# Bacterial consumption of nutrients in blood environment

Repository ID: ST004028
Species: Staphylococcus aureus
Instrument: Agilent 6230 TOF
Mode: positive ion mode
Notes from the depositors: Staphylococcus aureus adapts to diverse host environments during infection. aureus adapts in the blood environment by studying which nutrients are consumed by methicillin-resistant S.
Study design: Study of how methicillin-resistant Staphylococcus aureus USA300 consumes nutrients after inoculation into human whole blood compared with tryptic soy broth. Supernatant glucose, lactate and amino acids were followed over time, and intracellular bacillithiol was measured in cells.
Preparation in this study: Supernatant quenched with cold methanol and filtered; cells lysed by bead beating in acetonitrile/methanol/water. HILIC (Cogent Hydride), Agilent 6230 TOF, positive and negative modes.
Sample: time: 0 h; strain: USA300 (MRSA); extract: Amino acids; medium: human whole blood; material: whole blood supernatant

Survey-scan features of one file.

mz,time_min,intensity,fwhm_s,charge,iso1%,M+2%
242.120,1.59,2.1e4,6,-,-,-
370.297,1.59,2.1e4,9,-,-,-
280.150,1.59,1.8e4,13,-,-,-
91.075,1.59,1.6e4,25,-,-,-
193.149,1.59,1.4e4,12,-,-,-
141.133,1.59,1.4e4,12,-,-,-
86.061,1.59,1.1e4,22,-,-,-
360.982,1.59,8.6e3,7,-,-,-
372.315,1.61,3.4e4,9,-,-,-
161.134,1.61,3.3e4,33,-,-,-
302.308,1.61,2.5e4,7,-,-,-
256.295,1.61,1.9e4,7,-,-,-
226.176,1.61,1.0e4,9,-,-,-
430.317,1.61,9.7e3,13,-,-,-
474.112,1.61,8.9e3,13,-,-,-
488.340,1.61,8.8e3,8,-,-,-
312.230,1.61,8.6e3,7,-,-,-
172.131,1.63,3.3e4,9,-,-,-
115.088,1.63,3.1e4,10,-,-,-
70.066,1.63,2.9e4,28,-,-,-
149.122,1.63,2.8e4,19,-,-,-
429.321,1.63,1.9e4,11,-,-,-
155.119,1.63,1.9e4,11,-,-,-
260.149,1.63,1.3e4,14,-,-,-
596.377,1.63,1.1e4,18,-,-,-
713.092,1.63,1.1e4,17,-,-,-
406.319,1.63,9.6e3,5,-,-,-
590.458,1.63,9.3e3,19,-,-,-
280.263,1.63,9.2e3,13,-,-,-
213.096,1.63,9.0e3,6,-,-,-
536.297,1.63,7.9e3,8,-,-,-
496.306,1.64,4.2e4,17,-,-,-
217.109,1.64,2.4e4,17,-,-,-
87.055,1.64,2.1e4,11,-,-,-
718.350,1.64,1.5e4,32,1,49,-
444.340,1.64,1.4e4,25,-,-,-
879.284,1.64,1.4e4,26,1,49,99
473.344,1.64,1.2e4,8,-,-,-
111.069,1.64,1.2e4,5,-,-,-
142.105,1.64,1.2e4,5,-,-,-
575.412,1.64,1.1e4,8,-,-,-
159.155,1.64,1.1e4,10,-,-,-
397.222,1.64,9.9e3,22,-,-,-
369.358,1.64,9.7e3,5,-,-,-
138.090,1.64,9.4e3,11,-,-,-
695.307,1.64,9.3e3,5,-,-,-
521.443,1.64,8.6e3,7,-,-,-
242.225,1.64,8.5e3,6,-,-,-
677.340,1.64,8.5e3,7,-,-,-
771.153,1.64,8.4e3,10,-,-,-
352.152,1.64,7.9e3,5,-,-,-
98.984,1.66,4.8e4,10,-,-,-
124.085,1.66,4.5e4,34,-,-,-
181.077,1.66,4.0e4,5,-,-,-
183.082,1.66,2.4e4,19,-,-,-
196.097,1.66,1.6e4,5,-,-,-
400.132,1.66,1.4e4,18,-,-,-
826.221,1.66,1.3e4,19,1,76,-
506.478,1.66,1.2e4,22,-,-,-
667.691,1.66,1.1e4,8,-,-,-
385.162,1.66,1.0e4,6,-,-,-
198.057,1.66,9.6e3,8,-,-,-
434.312,1.66,9.5e3,9,-,-,-
310.980,1.66,9.3e3,5,-,-,-
157.130,1.66,9.2e3,11,-,-,-
694.721,1.66,8.4e3,6,-,-,-
415.289,1.66,8.4e3,5,-,-,-
132.134,1.68,4.9e4,9,-,-,-
274.276,1.68,3.7e4,7,-,-,-
231.104,1.68,3.7e4,9,-,-,-
516.249,1.68,2.9e4,10,-,-,-
539.344,1.68,2.2e4,14,-,-,-
540.333,1.68,1.8e4,34,-,-,-
183.165,1.68,1.5e4,7,-,-,-
215.076,1.68,1.3e4,7,-,-,-
711.095,1.68,1.3e4,17,-,-,-
255.101,1.68,1.1e4,5,-,-,-
272.133,1.68,8.9e3,7,-,-,-
144.983,1.68,8.6e3,8,-,-,-
331.205,1.68,8.5e3,5,-,-,-
354.133,1.68,8.1e3,5,-,-,-
532.396,1.69,2.0e4,11,-,-,-
289.149,1.69,1.6e4,8,-,-,-
881.360,1.69,1.2e4,17,-,-,-
296.143,1.69,1.0e4,8,-,-,-
422.234,1.69,1.0e4,8,-,-,-
506.352,1.69,8.5e3,7,-,-,-
477.200,1.71,3.4e4,7,1,36,-
262.182,1.71,2.8e4,24,-,-,-
153.042,1.71,2.0e4,6,-,-,-
426.217,1.71,1.6e4,15,-,-,-
440.241,1.71,1.5e4,9,-,-,-
322.185,1.71,1.4e4,9,-,-,-
493.179,1.71,1.4e4,6,-,-,-
137.108,1.71,1.3e4,4,-,-,-
580.307,1.71,1.1e4,12,-,-,-
340.209,1.71,9.2e3,7,-,-,-
297.062,1.71,8.9e3,8,-,-,-
204.090,1.71,8.3e3,5,-,-,-
113.000,1.71,8.0e3,4,-,-,-
210.066,1.73,4.5e4,7,-,-,-
466.115,1.73,3.0e4,30,-,-,-
384.349,1.73,2.5e4,11,1,35,-
410.053,1.73,2.4e4,16,1,28,-
293.118,1.73,2.4e4,6,-,-,-
216.196,1.73,1.9e4,9,-,-,-
468.112,1.73,1.8e4,19,-,-,-
377.329,1.73,1.8e4,23,-,-,-
286.113,1.73,1.7e4,7,-,-,-
475.169,1.73,1.3e4,8,-,-,-
603.285,1.73,1.2e4,4,-,-,-
233.118,1.73,1.2e4,4,-,-,-
421.355,1.73,1.1e4,11,-,-,-
459.189,1.73,1.1e4,5,-,-,-
336.321,1.73,9.7e3,13,-,-,-
590.226,1.73,9.4e3,4,-,-,-
465.380,1.73,8.9e3,20,-,-,-
363.309,1.73,8.5e3,8,-,-,-
275.127,1.74,2.7e4,4,-,-,-
274.098,1.74,1.7e4,4,-,-,-
526.434,1.74,1.5e4,20,-,-,-
570.458,1.74,1.4e4,8,-,-,-
538.539,1.74,1.3e4,4,-,-,-
395.358,1.74,1.1e4,6,-,-,-
445.182,1.74,1.1e4,4,-,-,-
462.216,1.74,9.5e3,10,-,-,-
512.419,1.74,8.2e3,4,-,-,-
424.348,1.79,1.6e4,6,-,-,-
526.425,1.79,1.6e4,6,-,-,-
428.200,1.79,1.4e4,6,-,-,-
429.310,1.79,1.4e4,6,-,-,-
426.351,1.79,1.0e4,6,-,-,-
614.141,1.79,1.0e4,10,-,-,-
468.382,1.79,9.4e3,6,-,-,-
512.409,1.79,8.2e3,6,-,-,-
399.116,1.81,4.8e4,6,-,-,-
394.344,1.81,3.5e4,6,-,-,-
262.169,1.81,2.8e4,6,-,-,-
244.086,1.81,2.7e4,6,-,-,-
516.238,1.81,2.2e4,6,1,43,-
350.317,1.81,1.9e4,6,-,-,-
328.274,1.81,1.8e4,6,-,-,-
468.171,1.81,1.8e4,8,-,-,-
430.233,1.81,1.6e4,9,-,-,-
453.195,1.81,1.5e4,6,-,-,-
186.050,1.81,1.4e4,6,-,-,-
530.256,1.81,9.1e3,7,-,-,-
446.197,1.83,2.2e4,5,-,-,-
356.259,1.83,1.2e4,5,-,-,-
226.170,1.83,9.4e3,5,-,-,-
459.307,1.83,8.5e3,5,-,-,-
179.084,1.84,5.1e4,6,-,-,-
115.111,1.84,4.8e4,6,-,-,-
186.211,1.84,4.7e4,6,-,-,-
384.151,1.84,4.2e4,6,-,-,-
57.010,1.84,4.0e4,6,-,-,-
798.331,1.84,4.0e4,12,1,45,-
134.106,1.84,3.9e4,6,-,-,-
135.097,1.84,3.7e4,5,-,-,-
294.198,1.84,3.7e4,6,-,-,-
163.079,1.84,3.4e4,6,-,-,-
443.328,1.84,2.7e4,6,1,36,-
438.371,1.84,2.6e4,6,1,29,-
489.205,1.84,2.4e4,6,-,-,-
178.113,1.84,2.1e4,6,-,-,-
330.157,1.84,1.8e4,7,-,-,-
519.320,1.84,1.7e4,7,-,-,-
214.110,1.84,1.7e4,6,-,-,-
556.268,1.84,1.5e4,22,-,-,-
462.203,1.84,1.5e4,6,-,-,-
78.076,1.84,1.4e4,6,-,-,-
532.264,1.84,1.2e4,8,-,-,-
440.226,1.84,1.2e4,6,-,-,-
540.319,1.84,1.1e4,18,-,-,-
814.309,1.84,1.0e4,5,-,-,-
557.272,1.84,1.0e4,8,-,-,-
310.193,1.84,1.0e4,6,-,-,-
385.172,1.84,1.0e4,6,-,-,-
295.196,1.84,9.7e3,11,-,-,-
291.135,1.84,9.7e3,6,-,-,-
87.045,1.84,9.7e3,6,-,-,-
457.340,1.84,9.7e3,19,-,-,-
422.219,1.84,9.6e3,6,-,-,-
473.335,1.84,9.5e3,7,-,-,-
528.402,1.84,9.4e3,6,-,-,-
244.179,1.84,9.2e3,6,-,-,-
381.194,1.84,9.2e3,6,-,-,-
199.097,1.84,8.8e3,6,-,-,-
566.566,1.84,8.3e3,6,-,-,-
559.511,1.84,8.1e3,6,-,-,-
562.255,1.84,8.0e3,13,-,-,-
585.266,1.86,4.5e4,19,1,45,-
584.262,1.86,2.9e4,18,-,-,-
588.457,1.86,2.6e4,25,-,-,-
411.177,1.86,2.1e4,6,-,-,-
180.089,1.86,1.9e4,6,-,-,-
538.532,1.86,1.9e4,6,-,-,-
278.198,1.86,1.8e4,6,-,-,-
349.139,1.86,1.7e4,6,-,-,-
487.340,1.86,1.6e4,9,-,-,-
132.148,1.86,1.6e4,6,-,-,-
365.161,1.86,1.6e4,6,-,-,-
222.034,1.86,1.6e4,6,-,-,-
274.264,1.86,1.6e4,6,-,-,-
391.280,1.86,1.4e4,23,-,-,-
596.263,1.86,1.2e4,16,-,-,-
520.431,1.86,1.1e4,6,-,-,-
395.348,1.86,1.0e4,6,-,-,-
580.302,1.86,1.0e4,7,-,-,-
583.267,1.86,1.0e4,17,-,-,-
736.540,1.86,9.3e3,17,-,-,-
336.310,1.86,9.1e3,6,-,-,-
546.268,1.86,8.9e3,11,-,-,-
106.036,1.86,8.7e3,6,-,-,-
766.528,1.86,8.7e3,5,-,-,-
533.259,1.86,8.5e3,7,-,-,-
111.056,1.86,8.4e3,6,-,-,-
506.244,1.86,8.3e3,4,-,-,-
1129.497,1.86,8.1e3,207,-,-,-
570.274,1.86,7.9e3,5,-,-,-
532.404,1.88,1.6e4,18,-,-,-
461.189,1.88,1.6e4,7,-,-,-
806.354,1.88,1.5e4,9,1,50,-
492.254,1.88,1.1e4,9,-,-,-
290.136,1.88,8.5e3,9,-,-,-
707.287,1.89,3.9e4,8,1,38,-
747.323,1.89,2.3e4,9,1,64,-
816.372,1.89,1.8e4,7,-,-,-
608.237,1.89,1.1e4,5,-,-,-
491.219,1.89,1.1e4,9,-,-,-
582.252,1.89,1.0e4,8,-,-,-
523.221,1.89,8.7e3,6,-,-,-
421.207,1.89,8.6e3,8,-,-,-
965.473,1.89,8.0e3,202,-,-,-
624.247,1.91,3.4e4,8,-,-,-
1078.454,1.91,3.2e4,6,1,63,31
438.378,1.91,2.5e4,5,-,-,-
448.243,1.91,2.0e4,15,-,-,-
587.269,1.91,1.8e4,19,1,48,-
624.327,1.91,1.7e4,17,-,-,-
668.367,1.91,1.5e4,251,-,-,-
881.344,1.91,1.4e4,21,-,-,-
823.306,1.91,1.3e4,14,-,-,-
486.241,1.91,1.3e4,8,-,-,-
817.395,1.91,1.2e4,13,-,-,-
380.337,1.91,1.2e4,4,-,-,-
879.303,1.91,1.2e4,10,-,-,-
740.523,1.91,1.2e4,9,-,-,-
953.394,1.91,1.1e4,18,-,-,-
508.230,1.91,1.1e4,7,-,-,-
1085.472,1.91,1.0e4,226,-,-,-
792.339,1.91,9.0e3,4,-,-,-
713.092,1.91,8.6e3,5,-,-,-
605.259,1.91,8.5e3,10,-,-,-
952.393,1.91,8.3e3,203,-,-,-
882.358,1.91,8.2e3,10,-,-,-
745.329,1.91,8.0e3,4,-,-,-
947.378,1.93,4.4e4,8,1,52,24
723.294,1.93,3.6e4,7,1,44,-
833.363,1.93,3.5e4,7,-,-,-
447.178,1.93,3.3e4,13,-,-,-
834.347,1.93,2.9e4,6,1,45,-
478.277,1.93,2.3e4,17,1,39,-
410.187,1.93,2.1e4,4,-,-,-
810.351,1.93,2.0e4,10,-,-,-
604.244,1.93,1.7e4,5,-,-,-
847.386,1.93,1.7e4,9,-,-,-
495.191,1.93,1.7e4,9,-,-,-
768.297,1.93,1.5e4,9,1,58,-
480.241,1.93,1.1e4,9,-,-,-
997.420,1.93,9.1e3,221,-,-,-
863.373,1.93,8.7e3,4,-,-,-
1008.494,1.93,8.2e3,202,-,-,-
355.279,1.93,8.0e3,4,-,-,-
703.292,1.94,4.2e4,8,1,40,24
471.106,1.94,3.8e4,7,-,-,-
417.040,1.94,2.3e4,5,-,-,-
494.189,1.94,1.9e4,9,-,-,-
1133.463,1.94,1.7e4,9,1,61,-
485.166,1.94,1.6e4,4,-,-,-
734.307,1.94,1.6e4,10,-,-,-
494.262,1.94,1.5e4,7,-,-,-
540.212,1.94,1.4e4,17,-,-,-
778.345,1.94,1.1e4,15,-,-,-
582.246,1.94,1.1e4,12,-,-,-
811.365,1.94,1.1e4,8,-,-,-
848.357,1.94,1.0e4,5,-,-,-
719.308,1.94,9.8e3,5,-,-,-
750.303,1.94,9.6e3,41,-,-,-
658.509,1.94,8.8e3,22,-,-,-
907.383,1.94,8.8e3,7,-,-,-
488.225,1.94,8.5e3,6,-,-,-
372.206,1.94,8.1e3,7,-,-,-
163.080,1.96,4.8e4,7,-,-,-
679.256,1.96,4.4e4,11,1,36,-
96.997,1.96,3.1e4,9,-,-,-
681.305,1.96,3.0e4,8,1,40,-
572.223,1.96,2.0e4,6,-,-,-
550.231,1.96,1.6e4,12,-,-,-
718.330,1.96,1.5e4,13,-,-,-
649.298,1.96,1.4e4,12,-,-,-
431.209,1.96,1.2e4,9,-,-,-
659.297,1.96,1.2e4,16,-,-,-
472.231,1.96,1.2e4,5,-,-,-
921.446,1.96,1.2e4,249,-,-,-
597.276,1.96,1.1e4,7,-,-,-
417.180,1.96,1.1e4,9,-,-,-
786.313,1.96,1.1e4,5,-,-,-
517.246,1.96,1.0e4,12,-,-,-
459.216,1.96,9.9e3,5,-,-,-
764.330,1.96,9.2e3,6,-,-,-
559.241,1.96,8.5e3,6,-,-,-
451.197,1.96,8.3e3,5,-,-,-
554.265,1.96,8.0e3,6,-,-,-
283.099,1.98,4.9e4,7,-,-,-
384.342,1.98,3.3e4,9,-,-,-
243.147,1.98,3.3e4,6,-,-,-
653.335,1.98,2.6e4,9,1,49,-
717.306,1.98,2.3e4,12,-,-,-
528.247,1.98,2.2e4,15,1,43,-
354.220,1.98,2.1e4,9,-,-,-
485.254,1.98,2.1e4,31,-,-,-
453.201,1.98,1.9e4,7,-,-,-
744.343,1.98,1.8e4,22,1,56,-
490.317,1.98,1.7e4,11,-,-,-
486.233,1.98,1.6e4,9,-,-,-
903.407,1.98,1.6e4,6,1,69,-
460.174,1.98,1.6e4,6,-,-,-
332.101,1.98,1.5e4,6,-,-,-
322.174,1.98,1.5e4,5,-,-,-
458.379,1.98,1.4e4,20,-,-,-
720.293,1.98,1.4e4,14,1,67,-
629.295,1.98,1.4e4,61,-,-,-
508.226,1.98,1.3e4,9,-,-,-
434.241,1.98,1.2e4,15,-,-,-
407.224,1.98,1.2e4,9,-,-,-
554.399,1.98,1.1e4,5,-,-,-
627.311,1.98,1.1e4,5,-,-,-
671.291,1.98,1.1e4,6,-,-,-
794.327,1.98,1.0e4,16,-,-,-
539.215,1.98,9.5e3,5,-,-,-
339.197,1.98,9.2e3,6,-,-,-
463.211,1.98,8.0e3,8,-,-,-
277.124,1.99,4.0e4,8,-,-,-
972.465,1.99,3.7e4,7,1,50,-
428.210,1.99,1.5e4,16,-,-,-
502.230,1.99,1.4e4,4,-,-,-
795.418,1.99,1.2e4,7,-,-,-
500.223,1.99,1.0e4,4,-,-,-
542.238,1.99,9.5e3,21,-,-,-
667.339,1.99,8.2e3,4,-,-,-
544.244,1.99,8.1e3,5,-,-,-
427.211,2.01,4.2e4,9,1,34,-
873.396,2.01,3.5e4,8,1,52,25
310.110,2.01,3.5e4,9,-,-,-
222.037,2.01,2.5e4,8,-,-,-
357.166,2.01,2.1e4,9,-,-,-
78.079,2.01,1.7e4,8,-,-,-
172.115,2.01,1.5e4,7,-,-,-
323.117,2.01,1.4e4,5,-,-,-
851.411,2.01,1.3e4,6,-,-,-
531.391,2.01,1.2e4,19,-,-,-
310.193,2.01,1.1e4,9,-,-,-
298.116,2.01,1.1e4,4,-,-,-
613.268,2.01,1.0e4,4,-,-,-
227.165,2.01,9.6e3,9,-,-,-
395.350,2.01,8.7e3,7,-,-,-
536.258,2.01,8.5e3,5,-,-,-
57.013,2.03,3.6e4,9,-,-,-
135.100,2.03,3.1e4,9,-,-,-
292.125,2.03,2.5e4,9,-,-,-
365.161,2.03,1.8e4,9,-,-,-
328.279,2.03,1.8e4,9,-,-,-
349.141,2.03,1.4e4,9,-,-,-
535.242,2.03,1.2e4,9,-,-,-
580.304,2.03,1.0e4,7,-,-,-
344.220,2.03,9.6e3,6,-,-,-
506.470,2.03,9.2e3,6,-,-,-
566.571,2.03,9.1e3,27,-,-,-
473.334,2.03,8.4e3,20,-,-,-
363.138,2.04,2.3e4,5,-,-,-
845.425,2.04,2.2e4,20,-,-,-
914.455,2.04,1.7e4,6,-,-,-
815.387,2.04,1.4e4,5,-,-,-
468.111,2.04,1.4e4,11,-,-,-
774.337,2.04,7.9e3,5,-,-,-
294.202,2.06,3.7e4,9,-,-,-
394.348,2.06,3.3e4,9,-,-,-
443.333,2.06,2.5e4,12,1,34,-
591.251,2.06,2.0e4,10,1,44,-
350.321,2.06,1.7e4,9,-,-,-
526.420,2.06,1.6e4,8,-,-,-
399.240,2.06,1.6e4,9,-,-,-
150.112,2.06,1.3e4,9,-,-,-
380.330,2.06,1.2e4,7,-,-,-
400.129,2.06,1.1e4,9,-,-,-
578.384,2.06,1.0e4,33,-,-,-
528.403,2.06,8.8e3,9,-,-,-
161.107,2.06,8.6e3,7,-,-,-
336.314,2.06,8.5e3,8,-,-,-
